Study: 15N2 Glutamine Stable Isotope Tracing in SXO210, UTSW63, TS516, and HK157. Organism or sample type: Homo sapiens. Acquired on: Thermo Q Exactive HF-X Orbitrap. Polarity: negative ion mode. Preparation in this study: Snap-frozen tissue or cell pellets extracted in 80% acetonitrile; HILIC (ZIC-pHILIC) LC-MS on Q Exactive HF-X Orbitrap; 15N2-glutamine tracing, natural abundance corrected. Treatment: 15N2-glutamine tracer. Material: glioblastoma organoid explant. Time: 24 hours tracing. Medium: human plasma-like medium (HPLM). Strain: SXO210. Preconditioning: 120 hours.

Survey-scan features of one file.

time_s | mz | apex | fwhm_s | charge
69 | 164.061 | 1.1e6 | 20 | -
69 | 278.221 | 1.1e6 | 16 | -
69 | 332.174 | 1.1e6 | 8 | -
69 | 365.343 | 1.1e6 | 8 | -
69 | 319.232 | 1.0e6 | 10 | -
69 | 225.203 | 1.0e6 | 10 | -
69 | 70.817 | 1.0e6 | 15 | -
69 | 295.138 | 1.0e6 | 8 | -
69 | 498.322 | 1.0e6 | 11 | -
69 | 326.270 | 9.2e5 | 7 | -
69 | 337.185 | 8.4e5 | 9 | -
69 | 79.958 | 8.3e5 | 8 | -
69 | 295.228 | 8.2e5 | 16 | -
69 | 865.504 | 8.1e5 | 7 | -
69 | 854.594 | 8.1e5 | 8 | -
69 | 417.211 | 7.8e5 | 8 | -
69 | 823.550 | 7.8e5 | 6 | -
69 | 767.488 | 7.7e5 | 8 | 1
69 | 353.216 | 7.7e5 | 12 | -
69 | 247.138 | 7.6e5 | 11 | -
69 | 368.362 | 7.5e5 | 6 | -
69 | 379.253 | 7.0e5 | 9 | -
69 | 841.504 | 6.8e5 | 9 | -
69 | 477.290 | 6.7e5 | 9 | -
69 | 471.333 | 6.6e5 | 6 | -
69 | 166.040 | 6.6e5 | 12 | -
69 | 89.025 | 6.5e5 | 70 | -
69 | 598.316 | 6.4e5 | 10 | -
69 | 96.960 | 5.8e5 | 23 | -
69 | 396.030 | 5.3e5 | 10 | -
69 | 355.196 | 4.8e5 | 7 | -
69 | 70.818 | 4.8e5 | 15 | -
69 | 70.313 | 4.7e5 | 16 | -
69 | 536.505 | 4.4e5 | 7 | -
69 | 70.314 | 4.2e5 | 15 | -
69 | 740.282 | 4.1e5 | 7 | -
69 | 441.253 | 3.5e5 | 6 | -
69 | 112.052 | 3.0e5 | 5 | -
69 | 77.851 | 2.8e5 | 10 | -
70 | 435.958 | 1.1e6 | 10 | -
70 | 337.312 | 1.0e6 | 10 | -
70 | 548.319 | 9.9e5 | 9 | -
70 | 323.169 | 9.7e5 | 10 | -
70 | 664.310 | 6.7e5 | 10 | -
70 | 381.232 | 6.5e5 | 9 | -
70 | 132.868 | 6.2e5 | 10 | -
70 | 648.011 | 5.7e5 | 7 | -
70 | 335.296 | 5.6e5 | 11 | -
70 | 539.505 | 5.3e5 | 10 | -
70 | 79.957 | 4.7e5 | 9 | -
70 | 376.217 | 4.4e5 | 8 | -
70 | 367.216 | 4.4e5 | 9 | -
70 | 75.009 | 4.3e5 | 10 | -
70 | 294.244 | 3.7e5 | 7 | -
70 | 75.809 | 3.2e5 | 7 | -
71 | 341.270 | 1.1e6 | 11 | -
71 | 109.942 | 1.0e6 | 56 | -
71 | 325.167 | 8.4e5 | 11 | -
71 | 72.993 | 6.8e5 | 14 | -
71 | 341.180 | 6.2e5 | 11 | -
71 | 184.984 | 5.9e5 | 17 | -
71 | 371.190 | 5.0e5 | 20 | -
71 | 167.024 | 4.7e5 | 65 | -
71 | 94.997 | 4.6e5 | 15 | -
71 | 80.965 | 3.9e5 | 9 | -
71 | 285.134 | 3.3e5 | 18 | -
71 | 125.899 | 3.2e5 | 9 | -
72 | 306.219 | 6.6e5 | 8 | -
72 | 760.530 | 4.5e5 | 20 | -
72 | 279.319 | 4.3e5 | 18 | -
72 | 117.019 | 3.8e5 | 11 | -
72 | 762.546 | 3.6e5 | 15 | -
72 | 282.164 | 3.5e5 | 14 | -
73 | 313.176 | 1.0e6 | 10 | -
73 | 239.129 | 9.5e5 | 12 | -
73 | 846.589 | 8.7e5 | 21 | -
73 | 277.145 | 8.4e5 | 14 | -
73 | 848.604 | 8.1e5 | 24 | 1
73 | 295.265 | 7.6e5 | 18 | -
73 | 293.213 | 7.6e5 | 15 | -
73 | 313.239 | 7.1e5 | 23 | -
73 | 585.329 | 6.7e5 | 23 | -
73 | 817.581 | 6.5e5 | 41 | -
73 | 419.257 | 6.4e5 | 23 | -
73 | 98.025 | 6.1e5 | 139 | -
73 | 868.573 | 5.4e5 | 17 | 1
73 | 300.490 | 5.2e5 | 19 | -
73 | 344.135 | 5.1e5 | 16 | -
73 | 791.565 | 4.1e5 | 16 | -
73 | 558.293 | 3.9e5 | 17 | -
73 | 143.108 | 3.7e5 | 19 | -
73 | 88.004 | 3.6e5 | 8 | -
73 | 847.628 | 3.4e5 | 22 | -
73 | 83.507 | 3.0e5 | 18 | -
74 | 840.575 | 1.2e6 | 42 | -
74 | 870.588 | 9.0e5 | 16 | 1
74 | 369.174 | 8.8e5 | 12 | -
74 | 673.483 | 8.5e5 | 8 | -
74 | 788.525 | 7.7e5 | 15 | -
74 | 83.396 | 7.0e5 | 19 | -
